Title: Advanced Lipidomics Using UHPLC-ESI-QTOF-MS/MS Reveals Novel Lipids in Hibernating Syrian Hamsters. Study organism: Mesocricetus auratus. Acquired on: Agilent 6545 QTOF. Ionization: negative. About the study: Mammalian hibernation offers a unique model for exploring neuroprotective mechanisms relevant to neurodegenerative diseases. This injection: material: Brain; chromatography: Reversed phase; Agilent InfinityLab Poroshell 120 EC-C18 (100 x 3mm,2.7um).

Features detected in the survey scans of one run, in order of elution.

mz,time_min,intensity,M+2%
353.203,16.98,6.5e2,-
633.018,16.98,1.4e3,-
472.002,16.98,7.7e2,-
180.015,16.99,5.6e2,-
337.204,17.01,6.3e2,-
327.183,17.01,6.3e2,-
390.000,17.02,6.7e2,-
277.027,17.02,1.3e3,-
773.003,17.03,5.6e2,-
366.270,17.04,8.2e2,-
509.021,17.04,6.6e2,-
305.057,17.06,6.9e2,-
519.347,17.06,6.4e2,-
430.016,17.08,6.3e2,-
814.988,17.09,1.1e3,-
364.954,17.09,5.8e2,-
526.987,17.10,7.1e2,-
605.023,17.11,6.9e2,-
353.201,17.14,6.6e2,-
940.950,17.14,6.5e2,-
298.156,17.15,6.5e2,-
457.276,17.16,5.7e2,-
341.268,17.19,6.0e2,-
278.187,17.22,1.1e3,-
485.004,17.22,7.7e2,-
419.239,17.26,9.8e2,-
187.097,17.26,7.5e2,-
402.999,17.26,6.7e2,-
804.934,17.26,5.6e2,-
171.138,17.27,7.1e2,-
353.202,17.28,6.7e2,-
446.962,17.29,6.3e2,-
605.023,17.29,7.3e2,-
513.991,17.29,6.8e2,-
650.978,17.30,9.7e2,-
489.190,17.31,5.7e2,-
341.199,17.32,6.5e2,-
523.035,17.38,1.1e3,-
482.298,17.38,6.0e2,-
804.934,17.39,6.0e2,-
306.218,17.39,5.6e2,-
860.920,17.40,6.0e2,-
608.993,17.41,1.2e3,-
237.080,17.42,5.6e2,-
337.204,17.43,5.8e2,-
143.021,17.43,5.7e2,-
282.952,17.44,5.8e2,-
327.185,17.45,6.3e2,-
313.167,17.45,6.1e2,-
331.036,17.45,5.6e2,-
983.018,17.47,1.3e3,-
288.030,17.47,6.2e2,-
242.176,17.48,5.9e2,-
483.022,17.49,1.8e3,-
131.034,17.50,6.6e2,-
322.966,17.52,9.3e2,-
263.011,17.53,6.8e2,-
157.123,17.54,6.5e2,-
183.005,17.55,1.6e3,-
407.187,17.55,1.0e3,-
446.964,17.59,6.6e2,-
213.185,17.60,6.0e2,-
299.258,17.60,6.5e2,-
389.291,17.64,5.8e2,-
509.021,17.65,6.3e2,-
537.029,17.65,6.0e2,-
880.996,17.67,7.2e2,-
327.182,17.68,7.8e2,-
778.589,17.69,6.2e2,-
353.202,17.69,5.8e2,-
313.166,17.69,6.8e2,-
304.046,17.70,6.5e2,-
265.007,17.70,1.3e3,-
446.962,17.71,6.0e2,-
804.934,17.72,6.0e2,-
306.217,17.72,6.1e2,-
523.034,17.74,1.2e3,-
131.034,17.76,5.9e2,-
294.180,17.79,6.6e2,-
429.014,17.80,3.0e3,-
119.947,17.81,7.5e2,-
446.962,17.81,5.9e2,-
95.976,17.82,1.2e3,-
773.008,17.82,6.3e2,-
526.989,17.84,1.0e3,-
101.002,17.86,8.1e2,-
605.019,17.87,6.8e2,-
633.018,17.89,1.2e3,-
130.944,17.89,6.5e2,-
860.922,17.90,5.7e2,-
282.949,17.91,6.1e2,-
388.029,17.91,1.3e3,-
366.270,17.91,6.1e2,-
689.016,17.92,8.6e2,-
882.984,17.93,6.4e2,-
605.021,17.93,5.9e2,-
115.920,17.94,3.0e3,-
773.002,17.94,7.6e2,-
938.989,17.94,7.8e2,-
774.969,17.95,1.4e3,-
964.993,17.95,9.6e2,-
895.009,17.95,7.1e2,-
839.025,17.95,6.9e2,-
900.942,17.95,6.5e2,-
757.023,17.96,2.7e3,-
551.026,17.96,2.3e3,-
633.030,17.96,1.2e3,-
856.973,17.96,1.1e3,-
89.025,17.96,9.5e2,-
844.949,17.96,7.4e2,-
1170.986,17.96,7.1e2,-
841.002,17.96,3.5e3,-
717.011,17.96,3.2e3,-
923.005,17.96,2.3e3,-
884.964,17.96,1.4e3,-
758.999,17.96,8.8e2,-
96.975,17.96,7.9e2,-
1046.993,17.96,6.5e2,-
924.979,17.97,1.8e3,-
635.008,17.97,1.3e3,-
690.998,17.97,9.6e2,-
880.997,17.97,7.8e2,-
554.979,17.97,8.0e2,-
842.004,17.97,9.0e2,-
471.002,17.98,1.2e3,-
656.975,17.98,1.1e3,-
388.999,17.98,9.3e2,-
1039.926,17.98,6.4e2,-
186.897,17.98,5.8e2,-
116.929,17.99,2.7e3,-
410.966,17.99,1.3e3,-
698.963,17.99,1.2e3,-
553.005,17.99,1.1e3,-
780.967,17.99,1.1e3,-
390.891,17.99,6.8e2,-
430.987,17.99,6.6e2,-
224.911,17.99,6.1e2,-
1020.024,17.99,1.5e3,-
492.970,17.99,1.4e3,-
184.897,17.99,1.4e3,-
574.972,17.99,1.1e3,-
715.973,17.99,8.3e2,-
268.928,17.99,8.3e2,-
616.961,17.99,6.0e2,-
124.966,17.99,1.4e3,-
306.996,18.00,1.5e3,-
249.067,18.01,1.4e3,-
120.923,18.01,1.2e3,-
247.979,18.01,8.7e2,-
277.099,18.01,8.1e2,-
248.071,18.01,7.1e2,-
169.043,18.01,6.1e2,-
106.989,18.01,1.2e3,-
178.841,18.01,1.0e3,-
222.790,18.01,6.3e2,-
215.046,18.02,1.2e3,-
186.017,18.02,9.3e2,-
528.960,18.02,8.9e2,-
610.961,18.02,7.3e2,-
282.948,18.02,1.6e3,-
446.955,18.02,9.5e2,-
364.951,18.02,9.4e2,-
214.049,18.02,7.7e2,-
734.951,18.02,6.0e2,-
85.008,18.02,3.4e3,-
187.014,18.02,1.6e3,-
117.019,18.02,1.1e3,-
200.945,18.03,1.6e3,-
171.066,18.03,1.5e3,-
99.972,18.03,8.6e2,-
211.062,18.04,1.7e3,-
87.045,18.04,1.2e3,-
84.011,18.04,9.7e2,-
131.034,18.04,8.4e2,-
185.081,18.04,8.3e2,-
65.002,18.04,1.2e3,-
228.938,18.04,1.0e3,-
149.979,18.04,9.0e2,-
172.998,18.04,1.4e3,-
150.999,18.04,6.5e2,-
172.002,18.05,5.7e2,-
176.843,18.05,9.1e2,-
110.007,18.05,7.1e2,-
184.944,18.06,1.6e3,-
111.005,18.06,1.3e3,-
223.020,18.14,6.0e2,-
180.974,18.18,6.2e2,-
102.964,18.21,8.9e2,-
115.003,18.22,7.8e2,-
268.928,18.22,7.1e2,-
226.164,18.23,5.7e2,-
133.014,18.24,1.0e3,-
191.019,18.32,7.1e2,-
89.024,18.36,5.8e2,-
210.960,18.40,5.8e2,-
146.966,18.47,5.8e2,-
180.940,18.54,6.5e2,-
171.065,18.56,5.6e2,-
253.082,18.62,7.9e2,-
121.029,18.62,6.9e2,-
65.002,18.71,5.7e2,-
160.934,18.72,6.3e2,-
120.039,18.79,6.1e2,-
210.960,18.79,5.9e2,-
84.011,18.80,5.7e2,-
187.097,18.87,5.7e2,-
146.966,18.89,5.7e2,-
